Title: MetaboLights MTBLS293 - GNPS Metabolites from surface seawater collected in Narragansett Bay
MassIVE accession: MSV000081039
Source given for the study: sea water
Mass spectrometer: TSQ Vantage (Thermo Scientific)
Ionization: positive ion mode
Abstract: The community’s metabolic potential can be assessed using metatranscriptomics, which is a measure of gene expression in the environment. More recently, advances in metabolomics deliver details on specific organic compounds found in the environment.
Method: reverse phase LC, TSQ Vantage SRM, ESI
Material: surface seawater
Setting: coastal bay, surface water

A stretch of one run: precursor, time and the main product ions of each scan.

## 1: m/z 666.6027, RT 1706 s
335.1298;22
462.7871;22
547.4296;74
598.7159;21
605.3578;28
606.3759;100
607.2896;84
634.2806;19
648.5267;28
649.3763;45

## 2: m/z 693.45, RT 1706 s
430.8611;8
437.1888;58
505.3664;100
519.1737;8
556.6802;19
573.3865;7
624.5577;7
633.4800;47
649.4874;7
675.3210;9

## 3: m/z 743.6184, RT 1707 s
310.0109;19
402.2282;21
451.4528;24
580.4861;28
599.4786;20
674.9302;47
683.3607;34
685.2980;28
706.5778;28
725.3370;100

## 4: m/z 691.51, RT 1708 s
319.3254;63
339.1834;32
375.3031;95
394.4395;24
395.1826;68
435.2846;34
505.4586;26
534.4389;38
631.4249;100
672.9753;39

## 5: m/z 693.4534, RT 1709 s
211.0644;15
437.2578;32
438.2812;19
504.9070;13
505.4174;35
506.4123;100
519.1866;12
558.8025;14
612.3217;14
634.4990;36

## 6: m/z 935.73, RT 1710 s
639.4891;8
640.7452;13
645.8544;7
650.4072;9
652.5268;9
724.3037;10
755.3369;8
815.3979;11
875.4480;100
916.7637;9

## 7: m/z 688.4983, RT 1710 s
321.3923;18
381.2955;27
389.3962;24
397.2085;81
415.2615;25
631.5395;18
653.3358;46
669.1946;19
670.5331;40
671.1058;100

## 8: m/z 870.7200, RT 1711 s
319.2846;32
573.5488;2
613.4106;100
614.3582;9
711.2155;2
718.4704;4
801.6797;3
802.4858;4
824.4765;4
826.4686;2

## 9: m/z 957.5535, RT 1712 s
365.2499;1
405.2388;2
493.4480;6
543.4386;2
655.2902;100
656.2444;1
679.2257;1
701.3400;2
705.3138;30
795.5460;9

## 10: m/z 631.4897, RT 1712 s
319.2798;100
329.9013;18
343.2344;17
375.3293;33
426.9332;11
506.1117;15
549.5953;20
571.3796;18
612.9307;17
613.5937;33

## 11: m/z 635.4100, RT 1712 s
362.7224;25
379.2846;32
430.7822;52
447.2039;32
461.1658;50
491.3298;79
505.3139;58
515.2261;30
566.6813;93
575.3977;100

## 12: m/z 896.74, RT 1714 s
319.2183;51
599.5702;4
611.4211;3
613.4146;57
639.5020;100
836.4169;3
877.6312;3

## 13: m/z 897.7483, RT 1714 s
319.2643;30
320.2477;20
322.3141;7
614.4677;28
615.5126;21
616.6058;38
641.3640;49
642.4828;100
643.4204;17
863.3288;10

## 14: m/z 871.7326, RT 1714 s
319.3506;4
320.2904;5
321.1814;22
485.3689;4
573.3034;4
613.6122;5
614.4964;8
615.4742;100
616.6616;5
735.5109;4

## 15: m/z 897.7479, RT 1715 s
319.1877;22
321.2690;32
577.5988;3
599.5116;8
613.4445;30
615.5115;50
639.4980;2
640.3906;4
641.4397;100
642.4548;9

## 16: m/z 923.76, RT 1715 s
319.3079;26
552.6909;8
639.4908;46
640.5309;100
702.8196;6
786.4574;9
787.2739;7
789.0007;6
803.5841;10
863.4008;58

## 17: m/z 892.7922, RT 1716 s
593.4902;9
637.3441;13
715.3427;8
724.7159;9
744.6246;13
773.4941;33
833.4847;100
839.9836;12
874.9092;11
875.6501;9

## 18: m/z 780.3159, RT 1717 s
255.2737;2
493.2227;1
509.1056;11
549.1779;12
629.0359;3
659.3682;2
719.3369;15
720.4330;3
762.5333;5
763.0955;100

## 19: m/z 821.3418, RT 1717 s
395.4639;7
523.5233;9
641.5262;16
646.4341;10
685.0279;7
701.5004;51
721.4010;8
760.4531;8
761.5158;100
802.9148;13

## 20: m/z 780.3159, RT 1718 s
509.1721;5
509.9304;5
549.2912;5
549.9991;7
660.5239;2
720.4428;12
721.3995;8
762.9285;9
763.4294;6
764.1115;100

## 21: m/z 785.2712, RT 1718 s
489.4875;55
501.5305;30
503.3098;47
517.4954;26
529.3313;100
641.5038;42
653.6832;38
718.8555;34
743.0062;32
768.8069;27

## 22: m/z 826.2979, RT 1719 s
526.5684;62
529.0335;69
529.5460;56
533.5316;27
543.4361;63
544.5711;32
639.5942;41
765.4341;65
766.5828;69
807.5242;100

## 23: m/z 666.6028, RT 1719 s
395.1216;13
446.9030;13
530.6262;23
547.2628;25
585.7540;16
599.5715;20
607.3205;100
608.1382;24
623.1687;16
649.3220;18

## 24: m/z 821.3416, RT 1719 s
523.2483;5
589.8964;5
641.4582;6
677.7195;5
701.4958;11
702.3479;7
739.8173;5
761.3710;100
762.5515;77
763.2980;7

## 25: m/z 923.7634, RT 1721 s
319.2700;30
625.5515;9
627.6161;7
638.9392;7
639.5056;98
640.4860;17
641.4873;100
642.6117;11
667.5304;8
864.4755;15

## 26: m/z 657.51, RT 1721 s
319.3477;100
328.3071;10
375.2238;60
401.3666;11
520.6683;39
572.6578;12
628.5130;12
639.4691;14
640.4758;23
657.5195;45

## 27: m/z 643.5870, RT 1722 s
343.2873;19
467.2837;23
506.8510;31
516.6584;20
561.4075;20
585.1425;27
587.4763;25
599.4557;36
625.3199;100
626.2689;20

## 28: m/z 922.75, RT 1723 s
319.2214;21
613.7189;2
625.6022;2
639.4495;100
665.3746;3
718.6400;4
786.7277;5
802.4786;4
861.6103;2
862.4450;5

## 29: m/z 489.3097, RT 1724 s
253.1261;16
291.1268;25
309.1498;100
310.1493;8
408.2256;8
420.7111;24
421.4398;5
433.2158;10
461.3369;6
471.0557;6

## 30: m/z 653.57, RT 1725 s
339.1049;21
397.3256;22
497.6743;36
516.8095;76
533.3445;49
584.8450;49
593.3196;57
608.2957;23
626.3331;34
635.4792;100

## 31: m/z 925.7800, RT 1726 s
319.2516;53
628.7731;20
639.4990;20
640.3655;73
641.4642;29
642.4229;100
652.7010;15
668.6271;16
788.7807;31
865.4716;13

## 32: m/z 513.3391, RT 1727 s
273.2281;23
395.3543;25
411.2201;100
412.1884;96
415.1455;26
453.2450;36
455.4817;22
477.3207;28
495.4374;46
496.5181;23

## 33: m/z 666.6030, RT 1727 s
453.1315;14
462.9867;14
530.7375;29
546.4080;15
547.1177;18
557.3056;19
598.4884;18
606.4080;51
607.3227;100
648.2668;15

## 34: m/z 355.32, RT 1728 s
218.8936;3
226.9627;3
267.1038;2
295.2708;5
296.2515;7
313.1845;65
314.1994;100
331.0558;18
332.0212;31
337.1777;4

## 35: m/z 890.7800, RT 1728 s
339.1041;18
535.5876;15
582.3793;16
625.8668;13
633.6660;21
754.4209;32
756.7783;9
830.3057;21
872.4825;100
873.5008;24

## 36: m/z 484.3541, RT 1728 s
306.2074;34
307.1111;13
316.9891;13
339.1558;9
372.0541;8
399.3842;8
411.2435;100
415.4814;8
424.4337;16
453.3109;19

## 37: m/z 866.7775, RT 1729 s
380.3430;15
414.3148;14
575.4024;16
670.0708;21
746.3751;19
747.9932;18
798.5921;18
806.4988;100
820.2000;22
820.8612;25

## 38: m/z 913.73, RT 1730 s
319.1308;19
614.5200;49
615.4691;40
616.3982;100
640.6528;15
655.3481;40
656.4982;76
657.2172;25
776.6422;25
844.9067;15

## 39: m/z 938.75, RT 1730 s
639.4251;56
640.5229;11
641.6423;100
653.4286;39
655.5350;69
657.6922;8
681.6351;8
802.3593;13
855.4688;11
878.1121;22

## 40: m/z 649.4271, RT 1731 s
375.1499;29
393.1945;49
461.2536;54
475.2151;66
491.3664;46
505.3999;99
529.2443;21
589.3939;100
613.2098;29
631.4360;33

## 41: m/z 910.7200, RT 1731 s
319.3645;13
580.6278;4
611.4051;5
613.4387;100
614.2902;5
627.4925;12
653.4075;83
850.4713;5
865.2212;5
891.7272;4

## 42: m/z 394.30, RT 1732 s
227.1382;18
275.7116;21
278.9793;15
281.1765;40
282.3137;100
296.1414;61
312.0037;19
361.3936;21
376.2971;91
376.9921;74

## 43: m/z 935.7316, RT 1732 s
619.6708;11
639.5125;9
652.3395;15
653.4918;10
759.7713;15
815.5084;12
866.7379;8
875.3818;100
903.7444;8
907.8208;12

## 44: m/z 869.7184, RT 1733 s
319.2527;47
562.0749;3
613.4551;100
614.4251;12
716.0354;3
728.6482;3
802.0369;3
812.3127;4
819.4677;4
826.4527;4

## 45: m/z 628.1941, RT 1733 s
223.0732;44
355.1471;90
371.1754;100
374.2158;27
375.1788;31
459.1610;26
584.3782;40
592.5678;56
609.3162;40
609.9887;47

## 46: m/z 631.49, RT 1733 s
319.2769;100
358.1752;17
375.2666;48
494.7711;21
571.2883;31
572.4245;18
573.3984;24
585.2688;26
599.1238;23
613.3378;56

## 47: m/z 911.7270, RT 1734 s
318.9747;6
356.1687;5
613.5080;38
614.6740;10
615.4722;47
616.4496;5
627.3228;9
629.5005;7
655.5242;100
844.6057;4

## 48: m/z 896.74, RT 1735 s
319.2332;40
599.5675;5
613.4557;61
639.5095;100

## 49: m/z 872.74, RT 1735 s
321.2984;24
551.5363;4
555.3306;2
574.3384;3
614.5284;7
615.4448;100
616.5419;3
790.6401;2
817.7167;4
854.5732;2

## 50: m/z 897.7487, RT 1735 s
319.1607;10
320.3746;11
321.3000;20
613.5104;16
614.4997;26
615.5444;23
616.4900;45
641.3278;31
642.5318;100
643.4958;9

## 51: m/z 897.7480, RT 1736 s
319.1703;15
320.2951;7
321.1920;32
599.5054;11
613.4890;19
614.4690;8
615.4536;47
640.5425;7
641.4695;100
642.5588;9

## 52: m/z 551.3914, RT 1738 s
210.9699;73
238.8502;34
267.2870;58
469.8969;40
482.6613;37
490.7420;30
491.2600;100
498.5321;42
533.1333;98
533.7245;60

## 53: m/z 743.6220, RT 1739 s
447.2950;29
488.9483;22
491.3720;48
493.1891;100
583.9388;24
613.4963;73
683.6234;25
697.1915;20
725.2743;50
726.1984;18

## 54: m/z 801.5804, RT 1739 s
319.2142;6
503.3949;3
505.3249;14
544.9599;4
545.5377;10
613.5671;12
664.7052;4
743.4244;4
765.1624;4
801.5712;100

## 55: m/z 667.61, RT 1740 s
422.8746;26
453.2588;24
530.8039;37
531.8856;28
598.5981;27
607.3259;100
608.4429;21
621.1802;29
649.4205;31
650.2346;28

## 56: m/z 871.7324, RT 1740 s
322.3759;6
573.5065;6
574.4830;6
615.5081;52
616.4493;100
620.2994;6
668.9220;9
675.4916;7
736.6639;6
799.6443;8

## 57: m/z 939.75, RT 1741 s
319.2262;8
333.3979;15
639.6281;32
640.4233;27
641.4443;45
642.4717;100
654.5515;28
655.4800;20
656.5622;24
780.4025;9

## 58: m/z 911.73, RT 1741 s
613.4874;54
614.4654;100
625.7018;9
628.4145;13
641.8751;10
653.5486;20
654.0670;10
654.5840;48
655.6655;19
743.8613;9

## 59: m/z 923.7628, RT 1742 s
319.2506;31
613.5485;7
627.2840;9
639.4302;42
640.5433;5
641.4619;100
653.5316;6
667.5204;8
804.5602;6
864.5715;10

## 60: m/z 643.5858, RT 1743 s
347.3976;22
438.8542;19
511.3626;24
525.3229;21
543.4026;18
561.3228;23
583.2903;79
597.2488;20
615.6415;17
625.2637;100

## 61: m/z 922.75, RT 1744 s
319.1727;23
625.4512;4
639.5128;100
640.1898;6
641.6952;2
718.5423;5
820.4606;2
854.5734;3
861.7740;3
862.5219;9

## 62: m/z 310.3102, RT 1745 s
142.0083;10
155.9838;11
170.0364;12
212.0923;12
226.1381;10
228.0948;14
240.1757;15
275.3132;18
293.1697;22
310.3084;100

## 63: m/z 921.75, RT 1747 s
592.6720;9
607.4632;9
638.3182;29
639.5496;58
692.5715;8
746.4634;10
852.8336;14
861.5345;100
877.2010;8
903.7516;14

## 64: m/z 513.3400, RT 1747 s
335.0912;21
343.0918;35
431.1486;37
432.4266;25
453.0795;26
456.4875;21
457.2135;29
477.2407;17
484.9568;21
495.2356;100

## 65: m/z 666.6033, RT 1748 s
530.4867;33
547.5964;84
550.6525;26
606.3941;100
607.4541;89
627.9969;25
631.3531;37
639.1097;27
648.1660;32
649.3685;37

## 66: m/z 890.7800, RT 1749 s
339.2404;48
562.6375;37
633.6424;100
714.7239;40
730.7346;58
831.2021;45
832.4884;36
833.9975;66
834.6684;53
872.7003;43

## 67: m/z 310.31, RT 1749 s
127.9241;31
141.9888;28
185.1121;24
199.1170;21
213.2323;22
227.2232;31
241.2827;25
242.9087;66
276.2233;88
294.2355;100

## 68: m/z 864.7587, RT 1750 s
524.4861;9
572.4017;10
575.3956;8
645.3456;17
655.3373;10
746.4709;12
806.5097;100
807.9169;11
836.8572;14
848.5040;16

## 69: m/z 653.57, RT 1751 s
237.0259;24
433.1543;20
475.4122;20
516.4846;52
533.4542;87
547.5454;21
571.3542;25
584.8670;48
593.3567;100
634.9547;31

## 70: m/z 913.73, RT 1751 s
335.3734;14
613.3040;15
614.3815;100
615.4753;41
616.6122;45
629.4549;25
655.5233;49
656.5461;87
776.5325;36
847.1572;14

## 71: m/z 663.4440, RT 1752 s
407.2607;100
475.4360;52
476.4032;21
489.3965;39
491.3412;31
505.4588;92
526.8615;21
551.1913;46
603.3469;87
607.1802;33

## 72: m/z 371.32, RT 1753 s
110.8565;22
128.9219;76
146.8888;77
240.7670;52
254.9678;24
258.9716;100
329.1360;12
353.0855;13
354.2314;12
355.0991;19

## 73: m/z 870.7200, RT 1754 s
319.1780;41
515.1262;2
573.7646;2
587.4851;2
613.4351;100
614.0248;3
614.5499;6
690.4336;2
718.6260;3
802.5496;4

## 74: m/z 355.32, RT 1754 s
128.9979;3
273.1412;3
286.9502;2
295.1617;6
296.2060;7
313.2266;100
314.1509;87
331.0522;29
332.0572;26
337.1891;3

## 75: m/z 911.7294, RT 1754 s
335.3669;5
613.4336;61
614.4636;13
614.9818;10
615.5831;64
627.4285;7
629.5507;12
641.4426;6
655.4742;100
656.5342;7

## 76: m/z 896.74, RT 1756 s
319.1844;45
577.3199;3
599.6194;5
613.4675;85
621.4284;2
639.4695;100
759.8672;2

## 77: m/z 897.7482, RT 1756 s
319.1776;14
320.2053;7
321.3086;18
599.5643;7
614.3124;31
615.5986;16
616.3920;36
641.5114;31
642.5201;100
643.5115;12

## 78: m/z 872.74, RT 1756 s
321.2815;39
562.4090;4
573.4688;8
614.8036;28
615.4816;100
616.7166;8
617.7183;3
696.8232;3
757.6852;4
812.4009;4

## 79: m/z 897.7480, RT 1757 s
319.1888;19
320.2404;6
321.3360;22
599.5154;5
613.4233;31
614.3589;5
615.4323;68
640.4489;9
641.4744;100
642.4678;8

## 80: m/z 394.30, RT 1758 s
281.1317;100
282.1229;25
377.0964;1
392.7584;3

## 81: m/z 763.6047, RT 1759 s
393.2904;100
394.3238;72
472.3295;2
603.1589;2
648.8839;1
704.0083;1
704.5499;4
706.2918;1
729.5612;2
746.4229;3

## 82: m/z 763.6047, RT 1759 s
275.2837;9
393.2791;88
394.3050;100
395.3285;60
585.0808;11
645.4260;26
659.2640;11
705.4459;92
734.4588;13
747.5034;17

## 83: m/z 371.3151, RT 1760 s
110.9037;13
128.9594;62
129.9543;11
146.9172;69
147.8467;9
240.8650;35
241.8967;14
258.9704;100
260.0626;38
354.2629;5

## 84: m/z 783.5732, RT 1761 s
393.2576;100
413.2015;33
509.4265;2
529.2715;2
555.3489;1
617.6501;1
701.2556;2
723.5236;6
724.6361;1
765.2681;1

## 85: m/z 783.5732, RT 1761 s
393.3969;95
394.4166;100
413.1681;22
414.4104;19
664.5580;9
707.4533;7
716.4276;7
724.3596;6
731.3438;6
767.2161;7

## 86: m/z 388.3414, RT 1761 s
214.0463;15
222.1580;10
306.1754;9
320.0800;13
330.6782;13
343.0231;9
366.3524;10
370.1871;38
371.0812;30
388.3358;100

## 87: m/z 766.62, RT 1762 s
393.3306;29
394.3487;19
395.4384;50
585.4046;8
684.3246;7
697.5353;11
706.4402;100
730.7083;7
748.2155;20
749.5015;7

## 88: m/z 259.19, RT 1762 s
110.9233;3
123.0381;3
128.8466;31
146.8950;100
200.9398;3
216.9098;1
240.8607;24
242.0048;2

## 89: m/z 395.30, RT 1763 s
191.0930;9
237.1394;8
258.9573;11
259.9881;10
281.0728;23
282.1563;77
283.1915;100
327.0495;16
350.1733;14
377.2413;45

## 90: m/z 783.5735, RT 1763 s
393.2399;53
394.3457;100
395.1540;41
395.6862;10
414.3481;14
489.1188;13
611.3597;11
641.4766;18
743.5649;20
757.6168;12

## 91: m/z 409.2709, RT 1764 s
242.1860;30
273.0327;46
281.2442;28
296.8502;42
326.2021;41
342.1467;34
349.0350;41
365.1837;59
391.1656;100
400.8126;26

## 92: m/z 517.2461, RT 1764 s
235.2279;32
335.2084;31
399.1966;20
446.4740;22
448.6532;42
455.5548;17
464.5137;27
471.2686;22
498.3127;55
499.3230;100

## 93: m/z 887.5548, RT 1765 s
365.4225;44
399.6933;34
517.2162;66
578.4354;32
616.4306;100
629.4989;64
631.5273;69
827.5269;37
845.6277;45
879.1815;46

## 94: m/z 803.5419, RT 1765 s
393.2191;24
394.7051;6
413.3042;100
506.5569;5
606.0729;3
650.7665;4
666.6709;10
734.5696;5
742.2591;4
785.0829;4

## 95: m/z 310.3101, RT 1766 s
128.0643;69
142.0348;100
155.9729;98
198.1871;94
226.0924;78
228.2758;69
240.1502;70
254.2027;84
268.3097;54
275.2984;59

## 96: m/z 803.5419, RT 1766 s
393.0308;11
394.3099;21
413.2617;100
414.4277;42
556.1115;10
645.5121;10
668.6866;22
736.6068;19
744.3184;19
745.6460;16

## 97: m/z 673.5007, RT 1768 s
319.1591;100
321.0553;13
375.2811;93
376.3440;14
377.1466;14
417.1906;5
536.8594;8
568.0430;5
614.5275;5
655.3340;16

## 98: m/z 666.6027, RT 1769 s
530.7206;31
546.1201;48
548.1245;20
585.4244;34
598.4745;60
606.2692;100
607.3724;80
631.6215;23
648.7567;31
649.6558;35

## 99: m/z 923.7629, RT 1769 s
319.2432;68
613.6757;5
626.3884;7
627.3391;17
639.4760;100
640.3563;15
641.0063;8
641.6343;98
667.5535;14
864.1768;6

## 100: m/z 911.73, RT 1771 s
319.3310;14
613.6172;44
614.5008;100
615.3638;27
628.4817;24
640.6442;10
653.4017;24
654.4860;80
655.5767;49
875.5323;7
